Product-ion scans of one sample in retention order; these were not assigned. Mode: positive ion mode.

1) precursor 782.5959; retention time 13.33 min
780.5373 4
721.4921 3
693.2180 4
643.5936 4
642.5867 11
641.5828 27
615.6417 3
597.4834 6
510.6007 3
441.2242 2
403.8224 3
380.2373 3
362.3491 3
361.2928 5
355.3582 5
337.1702 3
330.2850 4
286.9878 3
264.8724 2
263.2747 3
232.1790 3
211.2369 3
203.1780 3
197.2221 3
187.1508 3
185.0730 5
184.0727 100
175.1572 3
164.9893 3
149.0949 3
146.9794 7
131.0930 4
127.1491 3
125.0030 3
109.1069 3
104.1116 3

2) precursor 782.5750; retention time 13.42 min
780.9930 2
778.7476 2
763.5056 2
762.5046 2
739.5714 2
721.4647 2
642.5879 6
641.5861 12
597.4764 3
515.6276 2
504.4676 2
499.0334 2
495.0180 2
393.2822 2
386.9731 2
378.1991 2
367.7908 2
363.3046 2
330.2791 3
315.2718 2
244.2094 2
242.8429 2
239.2771 3
185.0795 6
184.0730 100
175.1468 2
171.1115 2
164.0093 2
163.1159 2
157.1097 2
155.1826 2
153.9306 2
147.9841 2
146.9825 3
125.0013 9
98.9859 2

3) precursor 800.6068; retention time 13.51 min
800.6179 15
761.5322 7
758.5036 10
745.4711 13
715.8901 8
707.5597 8
695.6199 8
659.6126 8
621.4683 11
617.5457 7
614.5311 9
599.4833 8
491.2434 10
482.2906 7
392.9544 7
369.7281 8
354.9806 7
345.1357 7
344.7698 8
337.2798 8
336.2499 9
313.2782 8
280.9111 7
264.2703 7
253.0047 8
236.9246 9
226.9414 7
216.9267 9
185.0767 19
184.1083 10
184.0719 100
164.0062 7
133.1014 8
123.1196 7
107.9727 7
104.1034 8

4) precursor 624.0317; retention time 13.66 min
624.0336 3
622.0282 100
558.0133 5
541.0051 3
540.0034 14
477.9883 5
475.9916 3
457.9802 1
455.9857 3
415.9709 2
413.9796 1
395.9645 1
393.9699 4
373.9639 2
351.9604 1
349.9654 1
331.9545 2
289.9467 1
269.9402 1

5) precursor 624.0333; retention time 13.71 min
624.0334 3
622.0283 100
558.0144 4
540.9998 4
540.0045 13
477.9891 5
475.9923 3
455.9876 2
415.9727 2
413.9738 2
393.9694 3
351.9594 1
331.9535 2
125.9920 1

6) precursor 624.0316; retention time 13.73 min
624.0333 4
622.0283 100
558.0173 6
541.0059 2
540.0056 14
478.9850 1
477.9882 6
475.9909 2
457.9842 1
455.9889 3
415.9716 3
413.9750 2
393.9682 3
352.9421 1
331.9527 2
289.9413 2
125.9928 1

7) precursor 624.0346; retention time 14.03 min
624.0306 3
622.0284 100
558.0173 8
541.0087 3
540.0065 16
478.9896 1
477.9883 7
476.9963 1
475.9956 4
455.9870 3
415.9731 3
413.9770 3
394.9714 1
393.9717 3
352.9397 1
351.9633 2
333.9445 2
331.9549 2
329.9548 1
311.9431 1
309.9493 1
289.9413 2
269.9334 1
246.9235 1

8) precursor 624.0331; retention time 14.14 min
624.0347 3
622.0287 100
558.0179 5
541.0054 2
540.0050 13
478.9894 1
477.9917 5
475.9935 2
455.9844 3
415.9717 2
413.9780 2
393.9731 4
353.9590 2
351.9594 1
331.9521 2
290.9264 1
289.9452 2

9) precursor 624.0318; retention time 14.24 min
624.0287 3
622.0289 100
558.0146 5
541.0054 3
540.0059 18
495.9974 1
477.9875 6
475.9917 3
457.9864 2
455.9863 3
415.9741 2
413.9788 3
411.9802 1
395.9700 1
393.9685 5
373.9659 1
354.9357 1
331.9547 4
329.9572 1
290.9198 1
229.9207 1
125.9916 1

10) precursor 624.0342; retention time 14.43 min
624.0276 4
622.0287 100
558.0134 6
541.0023 3
540.0062 14
477.9863 6
475.9937 5
457.9822 1
456.9865 2
455.9893 3
415.9760 2
413.9753 3
393.9711 3
373.9673 1
371.9706 2
351.9590 1
332.9359 1
331.9536 1
329.9610 2
312.9385 1
309.9507 1
290.9278 1
289.9526 1
288.9326 1
267.9378 1
265.9454 1
247.9301 1
125.9929 1

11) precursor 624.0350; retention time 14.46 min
624.0286 3
622.0284 100
558.0106 7
542.0115 1
541.0128 1
540.0046 12
478.9932 2
477.9887 4
475.9964 4
457.9962 1
455.9842 4
415.9731 2
413.9763 2
393.9644 4
354.9414 2
351.9617 2
333.9471 1
331.9552 2
269.9347 2

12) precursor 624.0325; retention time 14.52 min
624.0329 2
622.0282 100
559.0170 1
558.0153 4
541.0054 2
540.0038 13
478.9769 1
477.9941 4
475.9925 3
457.9826 2
455.9885 3
416.9574 1
415.9774 2
414.9587 1
413.9718 4
393.9726 3
351.9606 2
331.9573 2
329.9578 1
311.9465 1
292.9223 1
290.9208 1
290.0042 1
269.9338 1
248.9808 1
247.9290 1

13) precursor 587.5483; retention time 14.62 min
587.5482 100
584.5751 6
558.0522 4
543.9768 4
541.4216 4
539.9645 5
515.5652 7
484.3699 5
449.9717 4
413.9807 7
411.9787 6
408.8098 5
397.0174 5
389.1849 6
358.8541 5
350.8203 5
326.8975 5
324.9071 4
323.8891 5
316.8751 6
308.9611 5
286.9951 4
284.8213 4
282.9736 6
281.0219 6
240.8965 6
226.9718 5
223.9328 5
216.9232 5
200.9554 6
184.8872 5
158.9616 5
155.9971 5
144.9112 5
114.8946 5
59.0615 6

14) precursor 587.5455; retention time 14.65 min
587.5443 100
585.4529 7
585.0609 6
584.0408 7
581.9985 7
539.2430 6
509.9093 5
456.8153 5
445.9489 5
439.3583 7
419.9747 5
373.8578 6
367.0053 5
360.9796 5
352.1297 5
338.9015 5
328.0858 5
317.9031 6
315.0283 6
314.8411 8
312.9371 6
312.8456 5
296.8043 7
286.9815 6
274.0065 5
263.9538 6
249.9218 5
243.9454 6
236.9312 10
226.9480 8
224.9583 5
216.9283 7
212.9618 8
201.9581 5
200.9496 6
186.9931 5

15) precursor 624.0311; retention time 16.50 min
624.0318 3
622.0282 100
558.0169 5
541.0075 2
540.0053 14
478.9861 1
477.9887 5
475.9908 4
455.9881 3
415.9721 2
413.9767 2
393.9722 3
351.9620 2
349.9601 1
331.9530 2
289.9446 1

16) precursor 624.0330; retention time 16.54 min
624.0334 3
622.0293 100
558.0159 4
541.0087 1
540.0065 13
477.9893 6
475.9936 4
457.9816 1
455.9887 2
415.9715 2
413.9774 2
393.9696 3
351.9588 1
331.9533 3
291.9385 1

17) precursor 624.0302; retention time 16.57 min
624.0319 3
622.0285 100
559.0207 1
558.0161 5
541.0070 2
540.0057 14
478.9857 1
477.9879 5
475.9912 3
457.9822 1
455.9855 3
415.9717 3
413.9754 2
411.9824 1
393.9695 3
351.9596 3
331.9535 2
291.9362 1
289.9421 2

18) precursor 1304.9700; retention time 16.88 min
1304.9718 21
1276.7793 7
1203.0369 8
1196.7704 8
1162.4442 6
1030.5499 6
1021.7267 6
943.9941 6
853.5770 6
827.6238 6
826.3533 6
824.2436 10
784.0417 6
724.9598 7
713.9432 10
712.9500 6
711.9498 23
705.9894 9
704.9488 10
703.9593 53
702.9607 27
702.0501 6
701.9556 100
698.0615 8
686.0080 7
685.9565 12
684.8321 7
683.9490 16
622.0433 10
622.0138 8
575.9005 6
465.9188 6
306.9028 6
282.8954 6
234.9097 6
138.9642 5

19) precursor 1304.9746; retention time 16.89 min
1304.9825 15
1186.4517 9
1170.8048 8
1170.2471 9
1130.7316 7
1128.4774 9
959.4476 9
911.1375 8
851.9266 7
836.4818 6
815.0419 7
796.5629 6
713.9977 11
713.9510 18
711.9586 18
708.7076 7
704.0436 6
703.9531 43
702.9747 23
701.9628 100
685.9502 20
684.9641 10
683.9418 15
682.1474 7
681.9653 8
640.9611 8
639.9537 9
637.9566 8
624.0141 7
622.0296 16
603.0006 6
602.0236 7
582.0033 6
381.1725 8
351.7999 7
334.0414 8

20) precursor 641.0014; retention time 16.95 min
630.6086 40
627.6285 34
622.0568 38
604.0077 32
602.0142 100
589.6070 36
569.8415 42
557.0955 33
548.9012 34
547.2984 34
544.0720 37
540.0363 33
539.3936 32
524.2939 39
518.6993 35
518.0060 36
507.6718 38
486.7097 32
477.1504 31
471.7275 46
452.8197 38
443.1610 40
432.3309 47
427.7745 33
425.2673 42
411.3712 40
390.2126 32
319.9847 38
308.9913 40
306.8784 44
250.0908 40
236.8139 46
214.9230 51
146.9273 32
136.0285 40
132.8578 31

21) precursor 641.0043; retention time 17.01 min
622.0280 37
603.0298 54
602.0291 100
600.1610 40
595.0608 46
571.0773 37
558.0310 35
550.6744 35
537.9477 37
532.1520 43
531.1424 36
530.7022 38
529.3826 43
519.9827 35
518.0015 37
515.8069 53
507.1562 45
503.7110 47
500.4423 58
495.7652 40
491.3567 39
485.3758 42
465.2316 57
456.0992 35
452.8154 37
448.7862 37
394.9524 52
376.8871 38
369.9608 53
339.3436 45
324.7801 35
323.3220 53
318.9318 40
217.9563 40
184.8970 41
144.9920 35

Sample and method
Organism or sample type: Mus musculus
Acquired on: maXis
Preparation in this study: Aqueous and organic extraction fractions; LC-MS on a Bruker maXis QTOF.
Study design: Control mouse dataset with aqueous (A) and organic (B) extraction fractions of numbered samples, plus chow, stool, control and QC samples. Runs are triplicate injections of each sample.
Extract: aqueous
Title: Mouse dataset
Keywords: Mouse
